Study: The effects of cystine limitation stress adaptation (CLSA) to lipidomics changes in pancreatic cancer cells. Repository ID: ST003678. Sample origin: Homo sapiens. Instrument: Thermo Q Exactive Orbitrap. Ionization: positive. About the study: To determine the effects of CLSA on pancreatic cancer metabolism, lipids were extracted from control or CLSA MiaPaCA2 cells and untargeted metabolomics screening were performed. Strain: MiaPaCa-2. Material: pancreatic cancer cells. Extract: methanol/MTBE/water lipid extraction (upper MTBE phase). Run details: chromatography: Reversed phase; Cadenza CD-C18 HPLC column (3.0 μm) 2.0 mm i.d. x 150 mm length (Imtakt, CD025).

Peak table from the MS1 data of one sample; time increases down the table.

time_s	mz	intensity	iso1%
1621	363.2211	3.7e5	-
1621	244.1545	3.5e5	-
1623	967.8206	4.5e6	60
1623	907.7769	1.0e6	-
1623	868.7921	7.4e5	-
1623	364.2567	6.7e5	-
1623	408.2961	6.2e5	-
1623	938.8755	5.7e5	-
1623	520.4369	4.9e5	-
1623	227.1279	4.1e5	-
1623	566.3538	3.9e5	-
1626	868.7389	5.1e6	-
1626	953.8377	2.2e6	-
1626	142.1228	1.4e6	-
1626	990.8642	9.9e5	-
1626	736.6823	9.8e5	-
1626	1020.9162	7.7e5	-
1629	842.7233	3.8e6	-
1629	156.1384	2.0e6	-
1629	942.8091	1.9e6	-
1629	894.8107	1.6e6	-
1629	221.1174	1.6e6	-
1629	710.6666	1.2e6	-
1629	478.3017	1.1e6	-
1632	996.8011	2.5e6	76
1632	922.8072	2.3e6	-
1632	936.8211	1.7e6	86
1632	951.8381	1.7e6	-
1632	492.4052	1.1e6	-
1632	447.3151	6.2e5	-
1635	834.7554	5.9e6	59
1635	970.7857	5.2e6	80
1635	854.7445	4.8e6	-
1635	938.8375	4.2e6	-
1635	924.8213	2.6e6	-
1635	904.8253	2.4e6	14
1635	197.2014	2.0e6	-
1635	1054.8804	1.9e6	-
1635	856.7430	1.0e6	-
1635	771.6655	7.3e5	-
1635	898.7906	7.1e5	-
1635	394.2440	6.9e5	-
1639	836.7691	5.1e6	-
1639	808.7397	4.3e6	66
1639	822.7548	4.0e6	42
1639	860.7704	3.8e6	64
1639	944.7706	3.1e6	54
1639	875.7889	2.1e6	-
1639	887.7898	2.1e6	-
1639	1028.8627	1.7e6	-
1639	522.3279	6.2e5	-
1639	868.7957	6.0e5	-
1639	223.0967	6.0e5	-
1639	1040.8629	5.9e5	-
1641	824.7698	2.7e6	-
1644	750.6974	5.1e6	44
1644	766.7646	4.9e6	-
1644	962.8172	3.9e6	57
1644	976.8333	3.0e6	75
1644	990.8485	2.8e6	87
1644	892.7964	1.8e6	87
1644	883.7572	7.9e5	-
1644	857.7429	3.4e5	-
1646	936.8014	5.0e6	63
1646	724.7176	3.3e6	63
1646	808.7746	2.8e6	44
1646	951.8202	2.3e6	-
1646	988.8328	1.7e6	65
1646	1016.8642	1.6e6	45
1646	1002.8494	1.5e6	-
1646	332.2069	9.1e5	-
1649	184.1698	4.8e6	-
1649	1030.8797	4.5e6	57
1649	169.1700	1.3e6	-
1649	244.1908	1.3e6	-
1649	420.3325	8.8e5	-
1649	367.3362	8.7e5	-
1649	1014.8480	7.3e5	-
1649	158.1541	7.0e5	-
1649	156.1578	4.5e5	-
1652	170.1540	4.3e6	-
1652	698.6663	3.8e6	55
1652	1056.8944	2.4e6	63
1652	194.1542	1.7e6	-
1652	712.6029	1.7e6	-
1652	181.1700	1.3e6	-
1652	376.2698	1.2e6	-
1652	432.2960	1.1e6	-
1652	149.0234	9.1e5	-
1652	223.2170	7.5e5	-
1655	858.7550	4.6e6	62
1655	998.8179	2.8e6	88
1655	383.3310	2.2e6	-
1655	378.2488	1.3e6	-
1655	1082.9115	1.2e6	-
1655	358.2590	7.6e5	-
1655	227.2119	6.3e5	-
1655	154.1420	6.3e5	-
1657	940.8309	5.5e6	-
1657	934.7843	3.5e6	66
1657	965.8365	3.3e6	-
1657	1018.8791	2.6e6	83
1657	928.7746	2.6e6	-
1657	369.3517	1.3e6	-
1657	948.8557	4.0e5	-
1659	912.8017	6.1e6	69
1659	926.8180	4.1e6	60
1662	908.7693	3.9e6	52
1662	1058.9092	8.8e5	-
1663	954.7908	2.4e6	-
1665	929.8360	4.0e6	-
1667	1000.8321	1.9e6	70
1667	154.1422	4.2e5	-
1669	974.8169	4.5e6	57
1669	910.7856	4.5e6	80
1669	936.8011	2.1e6	-
1669	420.2593	1.4e6	-
1669	872.8152	6.1e5	-
1671	1032.8952	5.4e6	73
1671	884.7702	3.2e6	-
1671	885.7734	3.0e6	-
1673	978.8473	5.2e6	52
1673	462.3062	1.5e6	-
1673	173.2095	1.5e6	-
1673	171.1493	1.1e6	-
1673	242.2842	5.9e5	-
1673	152.1071	5.0e5	-
1675	752.7127	2.1e6	-
1675	166.1227	2.0e6	-
1675	362.2174	1.9e6	-
1677	938.8171	5.0e6	-
1677	1020.8952	3.6e6	100
1677	758.6794	1.7e6	-
1679	726.6971	1.9e6	-
1681	976.8321	5.2e6	96
1681	958.8220	4.9e6	83
1681	912.8017	4.7e6	85
1681	383.3307	3.9e6	-
1684	782.7238	5.3e6	-
1684	932.8084	4.6e6	-
1684	939.8175	3.7e6	-
1684	378.2122	2.2e6	-
1684	192.1382	1.8e6	-
1688	664.6028	5.6e6	-
1690	882.7910	4.9e6	66
1693	856.7752	2.9e6	-
1697	978.8471	6.1e6	76
1697	969.8663	3.1e6	-
1697	241.2640	6.8e5	-
1697	251.1852	5.6e5	-
1699	996.8940	4.2e6	87
1699	934.8230	3.7e6	77
1699	184.1696	3.5e6	-
1699	1022.9104	2.1e6	-
1701	998.9098	4.2e6	78
1701	1037.9293	3.7e6	-
1701	832.7760	3.0e6	-
1701	806.7599	2.5e6	-
1701	212.2008	1.7e6	-
1701	156.1384	1.7e6	-
1701	227.2480	1.4e6	-
1704	940.8324	4.3e6	-
1704	295.2097	7.6e5	-
1706	1012.9212	4.3e6	79
1708	949.8909	3.8e6	-
1709	1289.1869	4.1e6	-
1709	936.8390	2.6e6	85
1712	980.8626	4.4e6	62
1714	1291.1974	2.5e6	-
1716	858.7919	5.2e6	-
1716	776.7272	2.5e6	-
1716	962.8551	1.8e6	-
1719	1038.9441	1.5e6	-
1719	420.3317	1.3e6	-
1719	199.2169	8.0e5	-
1722	944.9007	3.8e6	-
1722	942.8458	3.6e6	-
1722	877.8445	2.3e6	-
1722	180.1383	2.1e6	-
1722	1026.9409	1.9e6	-
1722	156.1384	1.9e6	-
1722	223.2169	5.7e5	-
1725	938.8531	6.1e6	65
1725	996.9332	4.0e6	-
1725	1040.9574	3.5e6	62
1725	680.6343	2.1e6	-
1725	971.8776	1.2e6	-
1727	848.8062	3.6e6	61
1727	964.8689	1.7e6	74
1730	874.8218	7.0e5	-
1732	822.7916	4.5e6	-
1733	1034.9108	1.7e6	-
1733	320.2067	6.4e5	-
1733	450.2700	6.1e5	-
1735	146.6928	5.8e6	-
1735	146.5814	5.6e6	-
1735	932.9007	5.3e6	69
1735	905.8742	1.8e6	-
1740	940.8682	5.0e6	89
1740	1351.2955	5.0e6	-
